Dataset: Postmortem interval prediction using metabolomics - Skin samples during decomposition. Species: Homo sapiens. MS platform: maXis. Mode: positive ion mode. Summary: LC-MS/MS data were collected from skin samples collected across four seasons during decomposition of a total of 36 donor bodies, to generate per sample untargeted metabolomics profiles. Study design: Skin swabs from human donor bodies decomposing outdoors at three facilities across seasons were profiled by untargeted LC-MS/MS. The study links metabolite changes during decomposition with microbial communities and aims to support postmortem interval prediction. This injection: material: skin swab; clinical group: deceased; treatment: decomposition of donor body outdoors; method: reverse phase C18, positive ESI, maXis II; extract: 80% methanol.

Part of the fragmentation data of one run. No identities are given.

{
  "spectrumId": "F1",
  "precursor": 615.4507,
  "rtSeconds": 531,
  "peakList": [[615.459, 100], [613.448, 25], [337.259, 7], [335.262, 7], [335.224, 9], [334.208, 7], [333.205, 23], [331.189, 9], [321.281, 11], [195.096, 10]]
}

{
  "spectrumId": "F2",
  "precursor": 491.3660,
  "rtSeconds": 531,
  "peakList": [[491.372, 100], [489.369, 26], [360.282, 28], [359.296, 36], [359.269, 32], [346.160, 24], [345.278, 24], [237.186, 29], [199.136, 32], [196.161, 21]]
}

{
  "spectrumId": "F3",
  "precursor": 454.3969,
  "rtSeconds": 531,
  "peakList": [[282.223, 11], [279.238, 14], [269.261, 10], [265.259, 12], [181.100, 14], [173.117, 12], [172.132, 100], [171.086, 35], [155.123, 13], [95.088, 21]]
}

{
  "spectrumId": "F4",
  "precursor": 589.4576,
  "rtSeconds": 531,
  "peakList": [[589.451, 88], [326.234, 68], [309.225, 32], [308.221, 100], [290.213, 62], [210.151, 56], [208.136, 21], [193.150, 21], [192.139, 75], [99.085, 23]]
}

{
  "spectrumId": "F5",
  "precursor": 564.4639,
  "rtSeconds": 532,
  "peakList": [[564.456, 100], [561.425, 21], [326.229, 20], [309.226, 11], [308.220, 28], [290.207, 21], [290.185, 17], [209.163, 17], [189.106, 14], [139.102, 11]]
}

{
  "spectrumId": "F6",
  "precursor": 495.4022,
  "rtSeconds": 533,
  "peakList": [[493.387, 22], [324.310, 19], [323.295, 48], [323.229, 13], [233.236, 11], [221.154, 10], [213.152, 100], [149.087, 10], [133.080, 9], [97.099, 9]]
}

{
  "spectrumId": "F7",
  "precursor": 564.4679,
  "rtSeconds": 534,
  "peakList": [[561.480, 75], [337.271, 56], [309.217, 49], [308.220, 58], [293.215, 50], [290.209, 93], [279.233, 48], [211.134, 100], [182.117, 57], [180.143, 52]]
}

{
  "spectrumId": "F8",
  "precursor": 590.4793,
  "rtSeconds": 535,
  "peakList": [[590.478, 100], [326.235, 4], [308.221, 19], [291.219, 4], [290.212, 13], [234.147, 3], [210.151, 4], [192.142, 7], [189.115, 5], [136.114, 3]]
}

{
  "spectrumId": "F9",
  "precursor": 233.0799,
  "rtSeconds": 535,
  "peakList": [[233.082, 100], [216.108, 5], [148.063, 6]]
}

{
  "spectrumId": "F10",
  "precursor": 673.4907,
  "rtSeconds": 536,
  "peakList": [[671.479, 100], [656.507, 31], [394.310, 31], [393.297, 30], [371.240, 20], [338.210, 21], [335.223, 32], [281.234, 26], [278.201, 22], [199.144, 19]]
}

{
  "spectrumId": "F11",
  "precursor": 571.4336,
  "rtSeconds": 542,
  "peakList": [[571.432, 100], [569.500, 27], [319.209, 25], [317.199, 27], [291.195, 46], [290.212, 24], [289.189, 28], [269.215, 28], [247.823, 24], [175.130, 19]]
}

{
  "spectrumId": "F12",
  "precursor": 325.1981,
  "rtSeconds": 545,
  "peakList": [[325.198, 100], [323.308, 4], [323.258, 11], [308.228, 6], [285.259, 6], [282.172, 6], [279.163, 8], [277.223, 8], [269.142, 5], [222.129, 10]]
}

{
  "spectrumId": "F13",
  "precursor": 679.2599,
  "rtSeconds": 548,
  "peakList": [[677.534, 16], [676.567, 16], [394.299, 15], [366.138, 26], [365.133, 100], [365.085, 12], [337.106, 68], [325.316, 12], [307.214, 12], [227.124, 15]]
}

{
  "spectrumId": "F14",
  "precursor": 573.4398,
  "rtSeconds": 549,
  "peakList": [[573.446, 100], [571.426, 15], [375.312, 9], [337.121, 11], [308.219, 18], [292.222, 19], [291.187, 24], [273.238, 9], [261.226, 15], [131.069, 9]]
}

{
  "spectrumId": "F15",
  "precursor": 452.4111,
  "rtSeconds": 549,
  "peakList": [[452.405, 100], [450.372, 8], [378.298, 7], [354.323, 9], [332.231, 7], [322.266, 9], [224.258, 7], [168.082, 8], [161.138, 7], [142.941, 8]]
}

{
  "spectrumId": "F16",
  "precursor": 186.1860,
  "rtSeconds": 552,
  "peakList": [[186.184, 100], [116.106, 7], [106.793, 12]]
}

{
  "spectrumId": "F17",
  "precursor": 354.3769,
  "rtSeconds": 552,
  "peakList": [[354.378, 100], [352.346, 23], [339.312, 6], [261.225, 9], [241.187, 6], [172.134, 8], [169.106, 6], [167.135, 8], [103.079, 9], [95.078, 11]]
}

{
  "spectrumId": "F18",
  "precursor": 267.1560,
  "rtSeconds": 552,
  "peakList": [[267.154, 100], [215.123, 28], [206.127, 13], [205.185, 12], [196.133, 18]]
}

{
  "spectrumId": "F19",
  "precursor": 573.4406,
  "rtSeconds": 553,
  "peakList": [[573.446, 100], [365.113, 16], [337.112, 29], [292.215, 17], [291.194, 24], [290.222, 26], [261.120, 22], [141.125, 15], [115.076, 18], [87.044, 14]]
}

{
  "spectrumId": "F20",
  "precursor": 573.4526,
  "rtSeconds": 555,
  "peakList": [[573.449, 100], [447.291, 25], [337.114, 29], [308.224, 21], [293.269, 17], [291.187, 29], [290.208, 17], [234.183, 21], [145.034, 17], [115.065, 18]]
}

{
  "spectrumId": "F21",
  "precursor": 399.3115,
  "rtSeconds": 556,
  "peakList": [[399.309, 100], [397.401, 5], [213.187, 10], [135.113, 12]]
}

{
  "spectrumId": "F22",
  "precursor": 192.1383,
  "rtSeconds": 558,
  "peakList": [[122.100, 100], [105.063, 56]]
}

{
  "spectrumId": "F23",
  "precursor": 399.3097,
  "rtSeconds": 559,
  "peakList": [[397.344, 68], [384.308, 27], [381.257, 57], [209.143, 48], [189.108, 100], [117.862, 28]]
}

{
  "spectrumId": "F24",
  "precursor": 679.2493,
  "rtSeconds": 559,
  "peakList": [[677.543, 10], [677.493, 14], [676.528, 21], [366.144, 23], [366.095, 10], [365.131, 100], [338.113, 17], [337.103, 71], [283.269, 13], [139.110, 8]]
}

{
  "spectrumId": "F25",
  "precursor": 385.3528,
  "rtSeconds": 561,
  "peakList": [[383.323, 41], [291.197, 50], [171.093, 44], [163.110, 33], [159.120, 36], [150.119, 41], [110.062, 41], [109.064, 41], [97.068, 100], [95.094, 40]]
}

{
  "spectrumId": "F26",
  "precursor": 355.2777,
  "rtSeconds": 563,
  "peakList": [[355.280, 100], [353.212, 7], [353.161, 13], [337.271, 14], [336.234, 11], [179.134, 17]]
}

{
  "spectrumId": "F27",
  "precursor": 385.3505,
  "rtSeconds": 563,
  "peakList": [[385.345, 100], [383.278, 13], [383.204, 15], [383.178, 19], [234.192, 15], [233.188, 27], [213.143, 19], [203.145, 16], [187.121, 27], [109.072, 23]]
}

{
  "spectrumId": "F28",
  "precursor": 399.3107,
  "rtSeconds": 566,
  "peakList": [[397.337, 100], [397.284, 13], [357.194, 15], [330.203, 11], [299.173, 17], [229.167, 21], [213.142, 14], [163.135, 16], [161.950, 7], [157.113, 15]]
}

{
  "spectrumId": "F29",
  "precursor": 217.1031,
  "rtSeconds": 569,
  "peakList": [[217.106, 100], [132.101, 34], [111.081, 15]]
}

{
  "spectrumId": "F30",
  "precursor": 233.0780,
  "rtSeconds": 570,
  "peakList": [[233.082, 100], [216.137, 9], [193.464, 13], [86.224, 15]]
}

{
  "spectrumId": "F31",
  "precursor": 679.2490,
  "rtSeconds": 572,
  "peakList": [[677.504, 8], [676.622, 11], [366.135, 18], [365.139, 100], [365.043, 7], [338.116, 8], [337.106, 43], [287.250, 6], [284.260, 7], [283.272, 8]]
}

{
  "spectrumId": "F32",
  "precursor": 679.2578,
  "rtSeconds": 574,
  "peakList": [[399.227, 6], [394.309, 6], [366.144, 19], [366.114, 15], [365.139, 100], [365.085, 10], [338.102, 13], [337.110, 56], [337.076, 14], [283.267, 10]]
}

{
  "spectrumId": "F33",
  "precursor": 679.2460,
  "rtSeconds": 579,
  "peakList": [[676.559, 5], [563.368, 4], [366.146, 18], [365.136, 100], [365.056, 4], [338.105, 8], [337.106, 47], [284.261, 5], [283.251, 6], [281.216, 4]]
}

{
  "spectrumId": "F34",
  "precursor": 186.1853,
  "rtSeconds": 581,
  "peakList": [[186.185, 100], [168.172, 10], [118.060, 5]]
}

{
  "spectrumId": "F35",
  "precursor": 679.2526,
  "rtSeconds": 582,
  "peakList": [[677.557, 12], [367.153, 12], [366.150, 26], [365.136, 100], [365.061, 11], [338.114, 24], [337.109, 80], [292.269, 9], [284.272, 9], [117.087, 8]]
}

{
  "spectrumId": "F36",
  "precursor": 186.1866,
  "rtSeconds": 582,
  "peakList": [[186.183, 100], [181.987, 7], [163.972, 5], [163.941, 11], [130.101, 10], [115.967, 8]]
}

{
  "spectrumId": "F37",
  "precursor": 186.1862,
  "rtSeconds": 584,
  "peakList": [[186.186, 100], [163.970, 8], [161.974, 21], [126.040, 9], [123.087, 8], [115.965, 11]]
}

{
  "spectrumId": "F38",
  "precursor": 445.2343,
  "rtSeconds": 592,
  "peakList": [[445.240, 100], [443.328, 90], [443.282, 28], [390.092, 15], [343.174, 15], [333.042, 16], [315.101, 20], [234.086, 15], [177.043, 13], [102.088, 15]]
}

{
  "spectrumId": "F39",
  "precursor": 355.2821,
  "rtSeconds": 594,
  "peakList": [[353.213, 100], [308.216, 77], [289.118, 83], [152.145, 68], [86.057, 91]]
}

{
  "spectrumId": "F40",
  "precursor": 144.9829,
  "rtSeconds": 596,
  "peakList": [[144.980, 76], [132.967, 8], [131.965, 39], [131.936, 7], [122.971, 5], [121.965, 100], [118.968, 7], [116.974, 5], [103.949, 5]]
}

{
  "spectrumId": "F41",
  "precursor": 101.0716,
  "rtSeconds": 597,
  "peakList": [[101.425, 3], [101.072, 100], [101.052, 19], [100.082, 10]]
}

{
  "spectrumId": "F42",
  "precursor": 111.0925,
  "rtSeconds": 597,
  "peakList": [[109.020, 100], [108.992, 46], [104.953, 51], [102.934, 29], [100.940, 56], [99.015, 67], [97.001, 86], [93.946, 53], [90.954, 43], [87.002, 48]]
}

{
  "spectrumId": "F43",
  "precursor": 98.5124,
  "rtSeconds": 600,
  "peakList": [[97.008, 45], [90.947, 41], [87.006, 100]]
}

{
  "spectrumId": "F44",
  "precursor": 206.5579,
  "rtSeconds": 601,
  "peakList": [[202.900, 17], [200.990, 21], [185.043, 23], [162.007, 30], [160.984, 35], [149.941, 20], [148.092, 26], [106.039, 18], [105.033, 100], [84.961, 27]]
}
